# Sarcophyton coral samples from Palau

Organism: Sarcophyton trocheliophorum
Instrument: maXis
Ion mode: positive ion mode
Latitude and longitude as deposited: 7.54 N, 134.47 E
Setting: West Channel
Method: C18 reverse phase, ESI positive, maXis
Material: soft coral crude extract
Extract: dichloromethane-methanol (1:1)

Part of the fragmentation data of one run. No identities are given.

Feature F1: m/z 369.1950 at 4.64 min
79.0196	5
81.0352	4
93.0367	4
95.0527	5
105.0386	9
107.0529	5
109.0349	5
111.0542	4
119.0589	5
121.0729	6
123.0149	3
131.0602	7
133.0376	4
133.0759	6
135.0538	4
147.0568	4
151.0504	4
151.0873	4
157.0781	7
159.0920	6
160.0976	4
161.0715	4
163.0902	5
168.9944	5
169.0752	4
175.0910	3
213.0223	4
223.1329	4
275.0844	4
283.1187	4
299.1489	4
339.1838	4
341.1676	3
351.1853	6
367.1734	4
369.1952	100

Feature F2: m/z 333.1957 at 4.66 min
81.0357	39
91.0213	54
93.0373	66
105.0391	89
107.0543	86
109.0348	39
119.0565	100
121.0722	40
129.0412	37
131.0586	87
133.0744	69
135.0531	50
135.0915	39
143.0602	64
145.0757	93
147.0554	60
147.0904	52
149.0707	92
157.0767	87
159.0932	91
161.0720	50
163.0521	51
163.0891	43
165.0670	82
169.0778	44
171.0945	61
173.0735	57
173.1111	49
175.0892	36
177.0690	70
183.0969	36
185.1110	53
195.0952	41
197.1112	41
201.1069	38
203.0862	44

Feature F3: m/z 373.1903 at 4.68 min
91.0210	7
93.0369	6
95.0533	6
105.0390	16
107.0545	7
109.0351	4
119.0566	9
121.0365	4
121.0727	4
129.0422	4
131.0584	8
133.0736	13
143.0591	9
145.0757	11
149.0710	5
155.0606	6
156.0693	4
157.0769	12
159.0939	11
161.0723	7
169.0782	7
171.0936	10
173.0739	6
177.0688	5
181.0791	4
183.0954	6
185.0755	5
187.0896	6
195.0970	7
199.0917	5
209.1132	7
223.1313	4
251.1638	7
371.1753	4
371.2113	6
373.1900	100

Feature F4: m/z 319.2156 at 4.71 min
81.0349	34
93.0371	52
95.0530	45
105.0390	80
107.0547	74
119.0568	79
121.0362	31
121.0729	54
131.0585	61
133.0745	77
135.0541	35
135.0903	45
143.0600	100
145.0755	87
147.0551	38
147.0914	81
149.0709	40
151.0871	33
157.0771	82
159.0931	77
161.0730	60
163.0882	82
171.0940	65
173.0746	31
173.1103	60
175.0897	42
181.0802	35
185.1112	56
199.1283	46
201.1080	44
203.1232	52
213.1451	32
223.1306	35
229.1415	37
255.1951	39
301.2044	80

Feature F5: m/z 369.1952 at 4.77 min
79.0193	2
81.0359	3
91.0221	2
93.0368	2
95.0171	2
105.0414	2
107.0559	4
119.0562	5
121.0722	2
131.0590	4
133.0731	3
135.0536	2
135.0905	2
143.0615	2
145.0374	3
145.0778	3
147.0559	2
147.0932	2
157.0782	3
161.0707	3
161.1082	2
171.0961	2
173.1103	2
177.0695	4
185.0781	2
197.0784	2
221.1162	2
223.0453	2
225.1086	2
265.0963	2
329.1682	2
331.1997	2
339.1584	2
347.1808	2
367.1786	2
369.1951	100

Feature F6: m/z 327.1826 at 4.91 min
81.0353	15
93.0365	27
95.0536	20
105.0389	57
107.0546	25
109.0713	18
119.0568	59
121.0713	15
131.0584	31
133.0739	35
135.0548	15
135.0904	17
137.0689	14
143.0592	22
145.0785	15
147.0907	25
155.0603	19
157.0769	29
159.0925	43
161.0353	12
161.1093	72
169.0782	22
171.0942	23
173.0725	13
173.1123	19
175.0524	20
181.0789	14
183.0956	12
185.1093	16
195.0964	19
197.1125	21
213.1101	15
215.0887	20
241.1038	15
325.2005	38
327.1826	100

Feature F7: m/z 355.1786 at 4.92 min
93.0355	5
95.0499	3
105.0390	5
107.0191	3
109.0347	3
119.0574	6
121.0368	4
121.0709	4
131.0546	4
133.0731	3
145.0751	6
147.0872	4
149.0706	6
151.0487	3
156.0699	3
157.0784	4
159.0914	6
161.0752	4
163.0510	4
171.0946	3
173.0714	3
173.1109	4
175.0889	3
183.0971	3
187.0900	4
195.0633	3
197.0760	3
206.0912	3
241.1075	3
267.1618	3
279.1612	3
321.1268	3
323.1538	3
353.1633	11
353.1998	28
355.1786	100

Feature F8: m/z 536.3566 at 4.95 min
86.0624	2
104.0757	82
105.0802	4
132.0750	28
133.0774	2
161.0729	2
178.0851	12
223.0774	4
252.1309	3
417.1577	2
456.2967	2
536.3558	100

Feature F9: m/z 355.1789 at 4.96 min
79.0201	3
81.0346	4
91.0229	4
95.0521	3
105.0401	5
107.0547	6
119.0567	4
121.0732	5
129.0411	5
133.0729	5
135.0506	3
146.0788	3
147.0525	4
147.0924	5
155.0626	4
157.0745	5
159.0527	4
159.0936	3
161.0723	4
163.0545	4
165.0463	3
171.0954	4
173.0372	6
173.0735	4
174.0781	3
187.1280	3
199.1260	3
201.0691	4
201.1444	3
202.0920	3
213.1077	3
309.1767	4
325.2100	7
339.1856	3
353.1984	7
355.1780	100

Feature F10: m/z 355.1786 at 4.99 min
81.0360	3
91.0223	5
93.0382	3
95.0523	4
105.0417	4
107.0546	9
119.0584	6
121.0712	3
129.0406	4
131.0586	6
133.0745	8
135.0527	4
137.0702	3
143.0582	4
144.0667	3
145.0749	6
147.0912	9
148.0927	4
157.0749	8
159.0930	6
161.0743	4
163.0480	3
165.0658	3
169.0798	4
171.0938	5
173.1088	3
183.0958	4
197.1115	3
211.1313	3
227.0852	3
297.1671	5
337.1307	3
339.1826	4
353.1625	7
353.2024	8
355.1789	100

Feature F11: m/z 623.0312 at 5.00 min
289.9298	5
290.9142	4
331.9449	7
351.9485	4
393.9629	13
413.9700	12
415.9648	9
455.9819	18
457.9789	6
475.9891	14
477.9865	26
478.9819	5
540.0051	75
541.0082	8
558.0150	26
623.0319	100

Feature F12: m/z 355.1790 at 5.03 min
93.0364	6
98.9440	7
105.0387	11
107.0517	4
119.0587	8
121.0743	5
131.0585	6
133.0351	5
133.0731	4
143.0602	5
144.0687	4
145.0747	8
147.0906	5
159.0561	4
159.0936	7
161.0717	8
163.0888	6
165.0676	5
169.0777	14
171.0942	10
173.0744	4
173.1130	5
175.0879	6
189.1066	4
193.0309	4
213.0875	6
225.1083	5
241.0640	6
255.0886	7
255.1184	11
297.1725	9
325.1673	4
339.1839	7
353.1608	7
353.2061	11
355.1798	100

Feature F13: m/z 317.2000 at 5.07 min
81.0349	37
91.0210	45
93.0369	60
95.0525	42
105.0391	100
107.0546	80
119.0566	85
121.0361	30
121.0725	56
123.0526	35
131.0585	61
133.0741	88
135.0536	38
135.0900	31
143.0598	73
145.0759	97
147.0547	33
147.0909	43
149.0710	58
155.0615	34
157.0770	76
159.0573	27
159.0924	81
161.0721	91
161.1081	29
163.0873	27
169.0783	39
171.0951	56
173.0728	31
173.1103	46
175.0888	47
177.0698	41
183.0952	41
185.1118	33
197.1126	33
211.1290	27

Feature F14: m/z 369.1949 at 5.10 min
64.9547	2
91.0225	2
107.0547	2
109.0337	2
109.0723	2
119.0557	2
121.0370	3
121.0729	4
133.0744	3
135.0541	2
143.0642	2
145.0772	2
147.0918	2
151.0889	2
156.0683	2
157.0771	2
159.0546	3
159.0955	2
161.0709	3
161.1099	2
165.0660	5
180.9982	3
184.0510	3
197.1172	2
201.1080	2
203.0518	3
207.0154	2
209.0279	2
217.0617	2
221.0712	2
225.0667	2
311.1545	3
327.1776	2
355.1737	2
367.1963	2
369.1948	100

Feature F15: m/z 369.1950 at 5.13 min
91.0197	5
95.0178	4
105.0400	3
107.0569	2
117.0390	2
119.0540	2
121.0385	2
123.0525	3
129.0428	2
131.0575	2
133.0718	3
134.0762	3
135.0518	2
143.0244	2
143.0589	2
147.0882	2
157.0770	2
161.0734	3
161.1083	3
163.0859	3
185.1121	3
187.0931	2
193.0327	2
213.0257	2
215.0402	2
229.0966	2
239.0395	2
309.1750	2
311.1848	4
317.1648	2
323.1833	3
327.1794	2
341.1225	2
367.1739	5
367.2234	4
369.1953	100

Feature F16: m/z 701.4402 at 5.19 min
323.1875	9
324.1907	2
339.1824	6
341.1988	88
342.2029	21
343.2116	4
355.1779	3
357.1630	2
357.1913	2
369.1956	4
371.1757	2
383.2115	100
384.2144	26
385.2224	7
387.1702	2

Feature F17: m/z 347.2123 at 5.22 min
81.0348	41
91.0214	23
93.0373	47
95.0526	19
105.0390	82
107.0547	52
109.0346	18
117.0408	19
119.0566	62
121.0721	49
123.0522	22
129.0419	20
131.0584	47
133.0742	62
135.0527	33
143.0594	36
145.0754	50
147.0548	23
147.0917	23
149.0343	18
149.0709	50
153.0304	39
157.0771	45
159.0933	47
161.0721	45
161.1093	26
163.0512	33
169.0785	21
171.0936	33
173.1102	20
175.0907	21
177.0689	100
181.0793	21
189.0700	21
195.0964	18
205.1032	31

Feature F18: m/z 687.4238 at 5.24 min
327.2187	2
337.1662	2
338.1739	2
339.1826	13
340.1878	3
341.1988	100
342.2024	20
343.2101	4
355.1797	4
357.1932	4
366.2315	5
369.1949	64
370.1990	17
371.1770	5
371.2088	9
373.1900	3

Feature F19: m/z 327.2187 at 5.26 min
93.0368	12
105.0388	5
107.0558	5
109.0699	5
119.0559	12
131.0588	8
133.0350	6
133.0751	9
142.0525	5
143.0593	8
145.0390	4
145.0751	11
147.0556	5
147.0921	5
152.0373	5
153.0443	7
156.0701	4
157.0792	4
158.0848	5
161.0739	6
161.1094	10
169.0791	6
171.0957	6
173.1101	6
175.0538	13
185.1135	4
189.1407	4
197.1125	6
203.0501	20
204.0592	5
215.0064	5
233.0164	5
269.2133	4
309.2027	5
325.2064	5
327.2181	100

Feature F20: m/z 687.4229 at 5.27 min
159.0933	3
323.1889	3
327.2189	26
328.2223	5
337.1721	4
339.1834	16
340.1860	5
341.1991	73
342.2023	13
343.2126	7
353.1628	5
355.1768	15
356.1829	4
357.1622	3
357.1949	20
358.1964	4
359.2073	4
367.1782	2
368.2488	31
369.1953	100
369.2484	6
370.1985	24
371.1769	11
371.2076	9
372.1819	5
373.1891	8
373.2267	3
375.2086	2
381.1855	3
382.2260	2
383.2133	6
384.2141	3
385.1911	4
385.2252	6
387.2066	4
685.3691	7

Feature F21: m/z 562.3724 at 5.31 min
86.0625	1
104.0761	60
105.0796	4
132.0748	25
133.0778	2
178.0856	8
252.1288	2
562.3721	100

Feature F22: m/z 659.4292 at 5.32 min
133.0725	2
145.0752	3
149.0719	2
159.0913	2
188.0224	4
189.0688	2
241.1405	2
295.1525	3
309.2055	2
323.1868	12
324.1913	3
325.2003	8
326.2079	2
327.2186	100
328.2224	26
329.2342	2
337.1617	2
339.1826	21
340.1876	6
341.1986	47
342.2010	11
343.2154	15
344.2153	3
345.2284	2
353.1598	2
355.1778	13
356.1816	4
357.1941	20
357.2298	7
358.1964	4
359.2460	13
369.1931	5
371.1818	3
383.2128	7
656.4017	2
657.3654	3

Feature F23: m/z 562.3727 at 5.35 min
86.0632	2
93.0362	1
104.0757	50
105.0395	1
105.0795	4
132.0753	19
133.0759	2
178.0860	6
252.1291	1
341.1991	1
445.1883	1
559.3472	2
562.3727	100

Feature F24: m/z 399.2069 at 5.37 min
93.0366	1
105.0390	1
107.0585	1
109.0363	1
133.0744	1
135.0532	1
143.0611	1
145.0378	1
145.0757	1
147.0934	1
159.0934	1
161.0745	1
161.1100	1
169.0782	1
171.0973	1
191.0836	1
213.1469	1
239.1224	1
241.0590	1
329.1627	1
337.1659	1
338.1750	1
339.1826	24
340.1872	6
341.1939	2
357.1907	1
397.1917	1
397.2283	1
399.2065	100

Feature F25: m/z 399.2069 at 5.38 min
105.0381	2
107.0543	1
109.0351	1
109.0695	2
121.0717	1
123.0892	1
129.0439	1
131.0578	2
135.0891	1
143.0608	2
145.0748	3
158.0815	1
159.0924	1
169.0758	1
173.1121	1
175.0908	1
177.0685	1
187.0912	1
217.0330	1
258.1710	1
295.1872	1
327.1517	1
337.1659	2
338.1772	2
339.1829	24
340.1892	4
341.1942	1
341.2298	1
357.1660	1
357.1915	1
359.2468	1
371.1461	1
371.1665	1
379.3060	1
397.1944	3
399.2065	100

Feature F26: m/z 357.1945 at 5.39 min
105.0392	5
107.0544	8
109.0350	4
119.0567	7
131.0587	7
133.0733	7
135.0908	5
143.0598	6
145.0759	5
147.0935	4
155.0582	3
157.0386	3
157.0767	6
159.0944	6
161.0727	4
171.0947	5
172.0636	4
173.1097	4
175.0888	4
183.0963	5
197.0308	4
197.1121	3
199.0904	5
201.0322	3
202.0368	3
215.0859	5
227.0846	5
244.1280	3
295.1545	10
309.1702	7
310.1783	35
311.1807	6
337.1647	6
355.1774	18
355.2162	23
357.1941	100

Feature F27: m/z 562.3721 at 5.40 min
86.0626	1
104.0760	47
105.0792	3
132.0749	17
133.0779	1
562.3724	100

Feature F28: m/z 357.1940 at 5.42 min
81.0355	9
91.0210	9
93.0369	18
95.0526	10
105.0392	16
107.0542	19
117.0413	8
119.0574	12
121.0367	9
121.0708	8
129.0432	10
131.0584	17
133.0748	19
143.0591	14
145.0754	17
147.0573	16
147.0935	11
155.0601	9
157.0761	8
159.0939	15
161.0738	13
161.1096	8
163.0505	13
171.0944	20
173.0745	11
173.1110	8
175.0886	10
181.0789	8
183.0956	12
185.1118	8
191.0833	8
223.1284	12
329.1667	11
355.1796	29
355.2159	41
357.1955	100

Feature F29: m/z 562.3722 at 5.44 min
86.0625	2
104.0760	70
105.0798	4
132.0749	23
133.0784	2
562.3726	100

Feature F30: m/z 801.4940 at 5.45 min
104.0776	1
109.0345	2
184.0539	1
339.1818	3
341.1821	1
355.1818	3
369.1888	1
369.2193	1
371.1771	2
383.2089	3
384.2184	2
409.2209	1
435.1909	1
440.2781	1
441.2211	7
442.2245	2
443.2306	1
451.2176	1
459.2310	1
467.2852	5
468.2893	5
469.2878	1
470.2828	1
481.2796	1
483.2593	2
485.2835	44
486.2876	13
488.2989	1
765.3848	1
783.4818	5
784.4874	4
785.4858	2
798.4305	1
799.3823	1
799.4780	3
801.4941	100

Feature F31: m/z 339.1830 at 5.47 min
81.0328	2
91.0221	2
93.0364	3
95.0511	2
105.0397	8
107.0544	4
109.0700	3
117.0407	2
119.0586	6
121.0354	2
121.0720	5
125.0305	2
125.0660	2
129.0461	4
131.0585	5
133.0752	3
147.0918	3
149.0704	5
151.0876	2
157.0779	2
159.0943	3
160.0644	2
161.1083	2
163.0882	2
167.0630	3
173.0699	2
173.1095	2
180.0694	2
183.0943	2
185.1087	2
187.1252	2
219.0278	2
265.1771	2
289.0902	2
337.1621	4
339.1829	100

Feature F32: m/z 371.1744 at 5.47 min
81.0355	2
107.0563	2
108.0265	1
109.0705	1
119.0555	2
121.0726	2
129.0412	1
131.0589	2
133.0741	2
135.0869	1
139.0267	1
143.0603	1
145.0757	2
147.0896	1
151.0482	1
157.0756	1
159.0894	1
160.0992	1
161.0707	1
165.0682	1
169.0777	1
183.0939	2
197.1180	1
200.0998	1
201.1106	1
215.1605	2
235.0864	1
271.1148	3
299.1471	13
300.1489	2
327.1846	1
329.2389	2
339.1501	1
351.1659	1
369.1952	37
371.1741	100

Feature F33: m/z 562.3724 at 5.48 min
104.0758	74
105.0783	4
119.0583	2
132.0746	34
178.0856	5
339.1840	2
562.3726	100

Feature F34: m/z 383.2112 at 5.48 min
81.0342	5
95.0163	6
105.0384	8
107.0551	5
109.0327	6
109.0703	7
119.0568	12
121.0750	6
123.0536	5
131.0577	9
133.0745	13
135.0549	9
143.0593	7
145.0737	14
145.9427	5
147.0555	5
147.0931	7
149.0726	14
159.0940	5
161.0733	9
163.0892	7
173.0787	6
187.0875	5
209.1139	5
227.1576	4
311.1605	5
321.1700	7
323.1866	50
324.2021	6
325.2012	10
339.1833	16
340.1857	25
341.1975	8
343.2156	6
381.1945	56
383.2118	100

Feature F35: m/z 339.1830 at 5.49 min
81.0354	1
91.0212	1
93.0364	1
95.0529	1
105.0384	1
107.0555	1
109.0711	1
112.9624	1
119.0588	1
121.0719	1
123.0510	1
124.9648	1
131.0592	1
133.0750	1
135.0909	1
143.0599	1
145.0752	1
147.0927	1
149.0727	1
155.0628	1
157.0769	1
159.0920	1
161.0700	1
161.1097	1
171.0928	1
177.1069	1
187.1252	1
209.1150	1
213.1100	1
294.2672	1
337.1648	1
339.1831	100

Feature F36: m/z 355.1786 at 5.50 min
95.0539	3
105.0396	4
117.0393	3
119.0571	7
121.0730	4
123.0529	4
133.0733	8
134.0833	3
135.0909	4
143.0603	3
145.0775	3
146.0102	5
147.0157	3
147.0909	4
155.0623	6
157.0783	5
159.0941	6
160.0250	5
161.0745	7
171.0948	4
179.0844	3
183.0945	3
199.0933	3
203.0452	5
205.0767	3
215.0506	7
217.0656	5
283.1175	3
294.2661	6
296.2799	5
298.1406	9
299.1456	5
315.1796	3
325.1769	3
353.1407	4
355.1788	100

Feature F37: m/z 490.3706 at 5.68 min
86.0626	1
104.0760	50
105.0794	4
132.0749	18
133.0780	2
252.1283	1
488.2724	2
490.3700	100

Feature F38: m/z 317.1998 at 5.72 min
81.0350	36
91.0220	29
93.0370	50
105.0388	88
107.0546	93
109.0342	30
109.0714	27
119.0573	100
121.0726	74
123.0524	28
131.0580	54
133.0743	89
135.0540	53
135.0907	30
143.0596	57
145.0757	96
147.0556	31
147.0910	41
149.0715	74
157.0770	75
159.0933	63
161.0733	85
161.1090	25
169.0777	49
171.0941	77
173.0745	44
173.1096	43
175.0895	47
177.0688	51
183.0959	35
185.1120	40
187.1265	25
189.1056	26
197.1120	30
201.1093	25
211.1316	32

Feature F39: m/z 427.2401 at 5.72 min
81.0345	3
95.0523	2
107.0555	3
109.0361	2
119.0569	4
121.0365	2
121.0720	3
133.0737	4
145.0764	5
147.0929	3
159.0935	5
163.0869	2
169.0775	2
173.1086	3
175.1282	3
181.0751	3
197.1125	2
211.1270	2
307.1913	10
308.1974	2
325.2032	3
359.2475	4
367.2158	100
368.2204	22
369.2239	6
427.2396	5

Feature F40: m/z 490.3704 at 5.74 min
86.0635	2
95.0540	2
104.0758	73
105.0796	5
123.0889	2
132.0749	21
133.0773	3
239.2209	7
313.2624	12
488.2743	3
490.3705	100
